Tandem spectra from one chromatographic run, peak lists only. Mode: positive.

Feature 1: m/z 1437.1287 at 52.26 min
{"msms": [[732.6124,100],[915.6625,95],[705.6667,65],[916.6516,11],[733.5977,10],[706.6471,10],[746.6365,9],[719.7262,4],[888.6643,2],[835.7036,2]]}

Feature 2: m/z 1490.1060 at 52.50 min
{"msms": [[759.6486,100],[733.6195,89],[760.6212,63],[732.6304,57],[758.6350,54],[734.6138,47],[773.6742,15],[747.6296,13],[1433.1095,10],[774.6451,9]]}

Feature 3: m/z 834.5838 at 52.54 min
{"msms": [[184.0195,100],[184.9754,24],[649.6060,16],[185.9716,9],[747.5696,6],[627.6161,3],[207.9268,3]]}

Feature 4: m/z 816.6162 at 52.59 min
{"msms": [[631.5893,100],[758.6091,21],[183.9938,20],[630.5914,18],[757.5646,18],[718.4924,15],[629.6491,12],[799.6902,3],[675.6496,3],[633.6415,2]]}

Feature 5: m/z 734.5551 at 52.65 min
{"msms": [[183.9963,100],[184.9725,29],[185.9637,11]]}

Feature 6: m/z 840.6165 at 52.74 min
{"msms": [[655.6170,100],[782.6234,51],[654.6112,14],[653.6220,13],[629.5922,6],[822.7852,4],[641.7004,3],[781.7017,2]]}

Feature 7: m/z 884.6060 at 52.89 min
{"msms": [[184.0727,100],[502.3309,16],[504.3448,11],[310.0060,9],[337.3755,7],[480.8230,6],[97.0029,6],[110.1473,6],[406.6605,6],[247.8961,5]]}

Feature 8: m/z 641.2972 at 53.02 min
{"msms": [[624.2358,100],[267.2393,74],[340.0276,31],[249.2365,5],[623.0936,5],[622.2180,4]]}

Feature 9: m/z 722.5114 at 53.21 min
{"msms": [[364.3185,100],[184.0312,37],[359.3304,33],[704.6088,15],[185.0198,8],[362.3346,6],[598.5718,5],[597.6086,4],[266.2896,2],[581.5826,2]]}

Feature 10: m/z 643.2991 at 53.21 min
{"msms": [[626.3106,100],[267.1700,44],[625.4263,28],[341.9935,18],[268.2559,16],[269.3298,11],[340.1017,10],[341.1030,8],[359.2644,6],[249.2767,4]]}

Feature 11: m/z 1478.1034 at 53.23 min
{"msms": [[758.5731,100],[720.5524,86],[772.5999,15],[734.5833,13],[941.6208,6],[1418.9662,5],[903.6321,5]]}

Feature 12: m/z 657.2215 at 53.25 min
{"msms": [[608.2185,100],[607.5926,14],[237.0643,13],[238.0302,8],[311.1213,2],[606.6414,2],[372.1465,2]]}

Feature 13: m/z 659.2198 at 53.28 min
{"msms": [[237.0788,100],[238.0792,71],[239.0753,58],[240.0765,23],[163.0602,8],[312.0984,5],[313.0951,5],[311.0976,4],[314.0954,2],[164.0600,2]]}

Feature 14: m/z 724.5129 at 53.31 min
{"msms": [[365.2647,100],[364.2850,78],[366.2433,50],[706.5513,37],[360.2773,37],[361.2554,23],[359.2467,21],[705.5703,15],[183.9875,11],[599.5629,6]]}

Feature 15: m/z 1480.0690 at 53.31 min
{"msms": [[184.0728,100],[124.9994,12],[185.0764,12],[98.9836,4]]}

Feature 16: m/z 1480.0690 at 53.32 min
{"msms": [[759.6298,100],[721.6182,92],[760.6326,68],[758.5967,58],[720.5815,54],[722.5939,45],[773.6573,13],[1421.0275,13],[735.7268,12],[734.6615,11]]}

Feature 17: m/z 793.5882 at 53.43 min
{"msms": [[183.9797,100],[653.5965,40],[184.9725,25],[712.6106,11],[651.7166,10],[185.9576,6],[652.6583,5],[609.5954,3],[751.6093,3],[735.5326,3]]}

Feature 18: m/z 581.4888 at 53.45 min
{"msms": [[279.2818,100],[563.5563,35],[267.2086,13],[283.2108,10],[489.4750,9],[525.1878,8],[185.0652,8],[265.1256,7],[564.6566,7],[507.5183,7]]}

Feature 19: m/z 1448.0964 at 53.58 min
{"msms": [[758.6267,100],[690.6053,77],[772.6449,15],[704.6330,10],[941.6812,8],[1389.0787,5],[873.6814,4]]}

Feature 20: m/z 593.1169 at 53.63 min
{"msms": [[489.0640,100],[400.9908,35],[505.0892,11],[415.0481,4]]}

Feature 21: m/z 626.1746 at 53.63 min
{"msms": [[400.9831,100],[418.9939,21],[149.0445,19],[163.0601,19],[416.9782,11],[237.0786,11],[221.0837,10],[147.0652,10],[371.0635,7],[489.0537,7]]}

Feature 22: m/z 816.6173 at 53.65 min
{"msms": [[631.5870,100],[605.5521,60],[718.5005,13],[757.6133,12],[758.6656,10],[630.6176,9],[675.6879,9],[183.9532,8],[629.6127,6],[603.5374,5]]}

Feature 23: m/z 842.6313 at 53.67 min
{"msms": [[657.5796,100],[183.9360,50],[784.5923,32],[656.6533,19],[783.5878,11],[655.5740,11],[629.6039,6],[824.7356,4],[631.6544,4],[643.7422,3]]}

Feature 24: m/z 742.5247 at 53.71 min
{"msms": [[184.0729,100],[601.5082,32],[314.2765,14],[313.2729,11],[315.2791,7],[146.9815,6],[559.4677,4],[600.5048,4],[537.4858,3],[95.0850,3]]}

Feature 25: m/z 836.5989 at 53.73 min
{"msms": [[183.9979,100],[651.6011,38],[184.9864,25],[185.9730,7],[749.5797,5],[629.6174,3],[207.9076,3],[738.6756,3]]}

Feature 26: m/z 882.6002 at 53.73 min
{"msms": [[184.0727,100],[502.3282,60],[795.4866,23],[601.5157,20],[504.3425,20],[308.0047,18],[478.3267,14],[600.2835,9],[308.0681,9],[822.5368,9]]}

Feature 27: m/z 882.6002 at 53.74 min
{"msms": [[822.5909,100],[502.4477,34],[504.5065,32],[823.6731,28],[600.4104,25],[864.7570,20],[795.6096,18],[626.4691,17],[602.4814,14],[478.4911,12]]}

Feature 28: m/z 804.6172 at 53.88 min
{"msms": [[184.0728,100],[605.5484,54],[621.4828,29],[146.9814,14],[102.0544,5],[599.5017,5],[265.2517,4],[95.0850,4],[745.4776,3],[109.1006,3]]}

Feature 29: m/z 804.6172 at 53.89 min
{"msms": [[605.6455,100],[746.6514,40],[745.6050,20],[744.8063,4],[184.0124,3],[621.5639,3],[649.6440,3]]}

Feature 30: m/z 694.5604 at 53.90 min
{"msms": [[184.0727,100],[185.0763,26],[186.0771,11],[694.5633,4]]}

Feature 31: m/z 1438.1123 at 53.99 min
{"msms": [[692.6181,100],[746.5834,78],[760.6130,16],[706.6139,12],[929.6053,11],[691.8712,9],[747.5720,9],[1379.0394,6],[690.5813,4],[875.6172,3]]}

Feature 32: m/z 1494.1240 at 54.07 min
{"msms": [[747.6514,100],[746.6631,63],[748.6638,59],[761.6643,17],[762.7480,11],[1435.1565,8],[760.6411,8],[930.6779,6],[931.7504,5],[929.7520,3]]}

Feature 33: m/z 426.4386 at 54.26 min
{"msms": [[408.4644,100],[409.4019,58],[296.2755,21],[170.1858,15],[259.2762,12],[268.2421,8],[300.2220,7],[396.4555,6],[365.9596,6],[417.9535,6]]}

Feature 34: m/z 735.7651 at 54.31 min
{"msms": [[369.4250,100],[368.4516,98],[376.2849,50],[350.2820,21],[361.3011,13],[387.3230,12],[718.5836,11],[378.2659,4],[184.0146,3]]}

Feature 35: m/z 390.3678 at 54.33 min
{"msms": [[390.3698,100],[292.2988,26],[330.9608,1],[170.8495,1]]}

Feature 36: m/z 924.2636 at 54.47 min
{"msms": [[355.0687,100],[341.0166,49],[281.0506,35],[285.0099,26],[359.0279,24],[266.9980,24],[283.0181,23],[286.9891,21],[429.0909,12],[299.0610,10]]}

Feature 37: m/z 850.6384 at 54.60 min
{"msms": [[651.5858,100],[768.6457,13],[749.6478,10],[665.6364,8],[729.6308,7],[752.6603,5],[792.7236,5],[832.6729,4],[566.2812,3],[791.4407,3]]}

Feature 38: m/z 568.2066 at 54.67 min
{"msms": [[237.0787,100],[239.0753,57],[238.0791,33],[313.0948,3],[311.0976,3]]}

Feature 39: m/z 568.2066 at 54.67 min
{"msms": [[237.0534,100],[239.0205,70],[238.0436,40],[313.0897,12],[311.1076,9],[447.1168,9],[387.1039,5],[373.1047,5],[312.1013,5],[461.2516,5]]}

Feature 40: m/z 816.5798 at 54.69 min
{"msms": [[183.9741,100],[631.6686,95],[757.5840,89],[756.5860,44],[550.3975,14],[675.6214,13],[605.6384,13],[718.5669,8],[630.8157,5],[755.6294,4]]}

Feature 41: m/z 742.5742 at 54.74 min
{"msms": [[601.5876,100],[184.0227,34],[682.5746,24],[683.5580,11],[681.6194,2]]}

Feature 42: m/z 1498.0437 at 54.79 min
{"msms": [[766.6494,100],[732.7236,95],[950.7146,38],[949.7039,37],[767.7817,32],[731.6830,27],[749.6241,23],[780.6689,22],[750.6658,12],[792.6564,8]]}

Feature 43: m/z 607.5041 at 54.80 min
{"msms": [[279.2558,100],[551.3806,18],[589.5499,14],[265.2319,8],[266.2491,6],[267.1736,6],[309.2803,6],[261.3045,4],[277.3432,3],[291.2473,3]]}

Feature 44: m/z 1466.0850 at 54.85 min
{"msms": [[734.6510,100],[732.6799,81],[918.7324,56],[917.7269,42],[719.6747,42],[731.7278,41],[735.7498,34],[748.7223,30],[747.7124,30],[746.7058,27]]}

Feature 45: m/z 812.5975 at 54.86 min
{"msms": [[183.9568,100],[627.5494,77],[184.9354,24],[207.9880,12],[725.5546,11],[605.5809,9],[689.4612,8],[185.9644,7],[753.4913,7],[714.5695,6]]}

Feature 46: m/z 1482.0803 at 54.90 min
{"msms": [[766.6398,100],[716.6135,86],[735.6561,62],[746.6520,59],[747.7773,45],[748.7585,35],[736.7716,28],[734.7362,23],[749.7592,15],[1423.2015,13]]}

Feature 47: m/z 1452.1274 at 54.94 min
{"msms": [[718.7319,100],[734.7390,59],[719.6465,37],[735.6663,22],[748.6781,13],[732.7891,11],[917.7278,9],[733.9199,6],[749.6954,5],[918.7405,4]]}

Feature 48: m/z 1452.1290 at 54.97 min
{"msms": [[718.6664,100],[734.6357,68],[748.6564,15],[732.7014,12],[917.6534,9],[717.7356,6],[735.6508,6],[1393.2373,5],[901.8151,4],[716.6531,3]]}

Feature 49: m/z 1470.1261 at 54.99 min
{"msms": [[184.0727,100],[185.0763,15],[124.9995,12],[186.0770,5],[98.9837,4]]}

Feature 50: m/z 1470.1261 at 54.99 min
{"msms": [[735.6974,100],[734.7722,62],[736.6233,55],[749.6878,14],[748.6876,9],[750.6810,9],[918.7112,6],[1411.1539,6],[919.6941,4],[917.7119,3]]}

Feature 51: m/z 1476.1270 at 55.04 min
{"msms": [[742.5983,100],[734.6317,93],[756.6516,15],[748.6348,15],[917.6859,8],[1417.0696,6],[925.6664,5],[743.1997,4]]}

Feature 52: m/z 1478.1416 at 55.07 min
{"msms": [[744.6392,100],[734.6215,69],[718.5967,45],[743.6689,38],[735.6335,31],[760.6257,30],[742.6532,23],[736.6299,17],[748.6113,13],[758.6516,12]]}

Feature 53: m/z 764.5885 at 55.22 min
{"msms": [[184.0727,100],[186.0771,43],[185.0764,43],[187.0805,10],[124.9993,3]]}

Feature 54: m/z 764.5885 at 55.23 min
{"msms": [[183.9916,100],[185.0058,47],[186.0060,45],[705.5538,21],[186.9846,12],[187.9789,3]]}

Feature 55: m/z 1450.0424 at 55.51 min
{"msms": [[725.6210,100],[724.6243,56],[726.6030,50],[364.2841,29],[947.9147,21],[948.9282,18],[365.2887,17],[361.2944,11],[946.7777,9],[583.6203,6]]}

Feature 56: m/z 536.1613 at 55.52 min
{"msms": [[281.0505,100],[299.0610,46],[149.0446,39],[415.0361,30],[147.0654,23],[326.9651,20],[341.0172,16],[344.9756,15],[221.0841,14],[223.0634,9]]}

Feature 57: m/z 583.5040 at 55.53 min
{"msms": [[279.2274,100],[565.5603,33],[269.1838,19],[285.1821,15],[491.5033,14],[203.0922,10],[509.6203,9],[277.2000,9],[287.2560,7],[267.1781,7]]}

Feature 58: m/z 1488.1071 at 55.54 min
{"msms": [[744.6730,100],[728.7067,83],[782.5911,58],[770.7020,49],[784.7041,24],[742.5840,23],[745.5615,22],[885.7380,22],[768.7095,21],[743.5452,19]]}

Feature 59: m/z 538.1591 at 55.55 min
{"msms": [[283.0475,100],[281.0502,89],[417.0332,76],[149.0444,55],[301.0580,44],[282.0507,43],[299.0604,38],[147.0652,32],[343.0144,21],[328.9624,19]]}

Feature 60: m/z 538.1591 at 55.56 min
{"msms": [[521.2086,100],[505.1917,44],[283.0705,15],[281.1002,11],[520.3245,8],[282.0711,6],[504.2605,4],[299.0200,2]]}

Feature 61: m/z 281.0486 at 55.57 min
{"msms": [[263.2608,100],[264.3106,47],[245.2546,41],[246.2550,36],[265.0965,12],[221.2443,11],[109.0733,7],[224.1955,7],[165.2068,7],[267.1325,6]]}

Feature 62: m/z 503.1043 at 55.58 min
{"msms": [[281.0505,100],[149.0446,82],[147.0654,50],[299.0609,44],[326.9651,41],[344.9756,32],[221.0840,26],[341.0172,19],[415.0360,19],[359.0278,9]]}

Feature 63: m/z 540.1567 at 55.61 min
{"msms": [[283.0475,100],[419.0315,67],[301.0581,46],[149.0445,42],[285.0446,39],[284.0482,36],[281.0503,32],[282.0510,30],[151.0411,29],[147.0652,25]]}

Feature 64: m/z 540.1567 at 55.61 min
{"msms": [[523.1579,100],[507.1479,42],[283.0205,12],[522.1989,8],[285.0371,6],[284.0419,5],[506.4236,4],[282.0213,3],[281.0046,3]]}

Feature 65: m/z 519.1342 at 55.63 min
{"msms": [[281.0504,100],[299.0609,46],[149.0445,41],[147.0653,28],[415.0359,22],[326.9649,21],[344.9754,16],[341.0171,14],[221.0840,13],[359.0280,8]]}

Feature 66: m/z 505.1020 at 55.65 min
{"msms": [[149.0445,100],[283.0475,75],[417.0336,66],[281.0503,62],[147.0653,60],[328.9628,38],[301.0581,35],[299.0609,31],[282.0511,29],[343.0145,26]]}

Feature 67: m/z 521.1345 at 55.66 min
{"msms": [[505.1110,100],[283.0508,31],[281.0561,21],[282.0476,12],[301.0424,5],[298.9865,4],[417.1536,2]]}

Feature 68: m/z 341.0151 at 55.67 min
{"msms": [[341.0168,100],[324.9857,25],[326.9656,1]]}

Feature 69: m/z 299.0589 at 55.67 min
{"msms": [[298.9151,100],[297.9183,15],[298.9468,4],[298.3070,2],[298.3464,1],[298.8311,1],[299.0185,1],[298.9708,1],[298.8613,1],[298.9890,1]]}

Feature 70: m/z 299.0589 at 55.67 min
{"msms": [[282.9809,100],[281.1869,15],[253.2111,6],[239.2644,5],[243.0617,4],[235.2768,4],[212.2447,3],[199.1635,3],[263.2768,2],[124.1682,2]]}

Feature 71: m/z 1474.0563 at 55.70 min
{"msms": [[724.5462,100],[750.7167,96],[387.3627,34],[749.9973,31],[364.3731,23],[361.3628,18],[946.7992,18],[972.9872,13],[583.6386,12],[744.7368,11]]}

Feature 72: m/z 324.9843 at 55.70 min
{"msms": [[324.9862,100],[309.9612,1]]}

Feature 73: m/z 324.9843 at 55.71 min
{"msms": [[307.3498,100],[283.0580,79],[264.2096,74],[265.1048,60],[308.1862,41],[179.1797,27],[273.1668,22],[206.2087,15],[97.0984,12],[207.1413,12]]}

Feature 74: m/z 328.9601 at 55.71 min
{"msms": [[328.9626,100],[312.9390,1],[313.9367,1]]}

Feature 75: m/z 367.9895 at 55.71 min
{"msms": [[326.9660,100],[269.2932,88],[267.2863,84],[344.9748,61],[277.8490,43],[200.1204,40],[112.0153,37]]}

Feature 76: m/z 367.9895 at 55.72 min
{"msms": [[327.0703,100],[344.9999,40],[267.2229,29],[350.3617,18],[349.3787,8],[268.2924,5],[258.2178,4],[212.1591,4],[195.1536,4],[111.1078,4]]}

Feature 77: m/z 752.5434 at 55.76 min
{"msms": [[365.2978,100],[364.3113,73],[734.6530,58],[366.3079,53],[388.3434,52],[391.3441,49],[389.3528,36],[390.3218,35],[392.3348,27],[387.3412,24]]}

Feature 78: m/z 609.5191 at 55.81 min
{"msms": [[279.2101,100],[591.5331,35],[305.3346,22],[311.2060,9],[517.5188,7],[269.1520,6],[535.5196,6],[287.2845,6],[285.1128,6],[277.2153,6]]}

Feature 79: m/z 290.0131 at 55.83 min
{"msms": [[273.2329,100],[249.0133,65],[234.2701,24],[267.0257,22],[255.0172,22],[245.2686,10],[231.0792,9],[237.2042,6],[93.1015,6],[165.1136,5]]}

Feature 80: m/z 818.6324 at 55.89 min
{"msms": [[183.9937,100],[677.5348,23],[633.6666,22],[759.6526,21],[760.6887,21],[605.6283,18],[504.4557,13],[552.5090,10],[800.7083,4],[758.5344,4]]}

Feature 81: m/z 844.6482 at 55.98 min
{"msms": [[786.6913,100],[785.6508,48],[659.7313,12],[784.7612,8],[184.0086,7],[631.6572,4],[826.9507,3]]}

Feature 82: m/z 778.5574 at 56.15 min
{"msms": [[391.2859,100],[390.2913,67],[392.2895,55],[388.3293,39],[760.6642,38],[389.3229,29],[719.5239,28],[387.3066,21],[759.7061,5],[637.6612,4]]}

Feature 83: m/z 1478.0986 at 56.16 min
{"msms": [[719.6342,100],[718.6651,71],[761.6224,65],[760.5907,64],[692.6083,38],[693.6940,28],[787.6929,25],[786.6833,23],[732.6310,17],[744.7477,15]]}

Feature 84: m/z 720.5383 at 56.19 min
{"msms": [[184.0728,100],[579.5237,38],[185.0763,13],[578.5198,6],[577.5182,3],[186.0772,3],[95.0850,3],[109.1007,3],[124.9994,3],[266.2551,2]]}

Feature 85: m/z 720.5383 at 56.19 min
{"msms": [[579.6408,100],[578.7109,19],[577.6637,10],[184.0221,10]]}

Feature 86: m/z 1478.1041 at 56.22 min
{"msms": [[718.6028,100],[760.6658,82],[692.6407,45],[786.6993,27],[744.6962,21],[732.7265,17],[774.5308,14],[943.7754,10],[748.7941,7],[1419.2054,6]]}

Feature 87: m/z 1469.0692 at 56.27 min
{"msms": [[752.6601,100],[611.5955,69],[751.6198,28],[577.6219,28],[718.7134,22],[578.6209,17],[720.6986,10],[750.6791,7],[579.5839,6],[748.6188,4]]}

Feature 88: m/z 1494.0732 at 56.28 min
{"msms": [[760.6228,100],[734.5989,82],[733.6268,33],[732.7581,25],[761.6879,25],[748.6069,17],[762.6873,16],[776.6004,14],[774.6636,13],[943.5935,11]]}

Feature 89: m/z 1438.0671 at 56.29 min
{"msms": [[578.5206,100],[577.5170,69],[579.5234,48],[265.2519,4],[95.0850,4],[239.2364,3],[184.0726,3],[109.1006,3],[266.2559,2]]}

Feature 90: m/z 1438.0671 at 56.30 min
{"msms": [[578.6021,100],[577.6196,69],[719.6093,67],[579.5922,45],[718.6077,43],[720.6045,34]]}

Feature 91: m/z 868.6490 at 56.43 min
{"msms": [[810.7329,100],[683.7931,31],[809.6793,25],[850.7863,13],[808.5477,6],[655.6323,5],[685.6553,4],[385.3766,3],[504.5130,3],[669.7025,2]]}

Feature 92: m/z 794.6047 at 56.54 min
{"msms": [[653.6411,100],[184.0153,52],[652.6982,17],[734.5833,8],[651.6647,4],[735.5647,3]]}

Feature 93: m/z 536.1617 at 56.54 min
{"msms": [[281.0503,100],[299.0607,46],[149.0445,38],[415.0356,38],[147.0653,22],[326.9647,17],[341.0168,16],[221.0838,13],[344.9752,13],[223.0631,9]]}

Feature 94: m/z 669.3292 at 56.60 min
{"msms": [[295.2430,100],[652.2531,92],[339.9973,37],[277.2860,12],[650.9396,5],[649.8172,2]]}

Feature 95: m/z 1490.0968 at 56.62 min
{"msms": [[604.6237,100],[603.5702,78],[745.5884,74],[744.5359,54],[605.5710,53],[746.6473,39],[758.6204,12],[730.6888,11],[786.7464,10],[704.4880,10]]}

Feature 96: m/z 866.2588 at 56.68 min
{"msms": [[817.0987,100],[355.0443,50],[357.0388,38],[831.2077,28],[356.0693,27],[505.1623,18],[429.0680,14],[579.1672,12],[447.1381,11],[445.1304,11]]}

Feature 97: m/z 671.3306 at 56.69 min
{"msms": [[654.3498,100],[295.3220,63],[296.3359,26],[297.3033,25],[653.4425,25],[342.0681,19],[340.0496,12],[341.0340,9],[651.9345,5],[181.1595,3]]}

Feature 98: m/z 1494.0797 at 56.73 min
{"msms": [[748.7125,100],[761.7228,50],[762.7626,32],[604.6351,29],[735.6749,29],[760.6488,28],[734.6804,23],[751.6798,20],[745.6633,19],[775.8250,18]]}

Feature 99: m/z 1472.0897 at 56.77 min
{"msms": [[604.6095,100],[745.6327,74],[744.8369,63],[728.7916,38],[603.6624,37],[726.7959,35],[968.8638,23],[605.7125,22],[727.8152,19],[722.8242,18]]}

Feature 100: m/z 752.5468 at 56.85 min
{"msms": [[390.3034,100],[393.2963,47],[611.5684,37],[734.5972,36],[392.3005,33],[365.2871,32],[363.3284,31],[394.3051,27],[364.2922,24],[366.2753,16]]}

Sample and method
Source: Homo sapiens
Instrument: LTQ Orbitrap Velos
Study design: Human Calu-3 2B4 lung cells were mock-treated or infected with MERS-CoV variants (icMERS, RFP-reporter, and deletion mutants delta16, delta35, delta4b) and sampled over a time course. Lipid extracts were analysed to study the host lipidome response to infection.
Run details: material: Calu-3 2B4 cells; time: 7 hours; method: lipidomics, positive mode; treatment: mock infection
Data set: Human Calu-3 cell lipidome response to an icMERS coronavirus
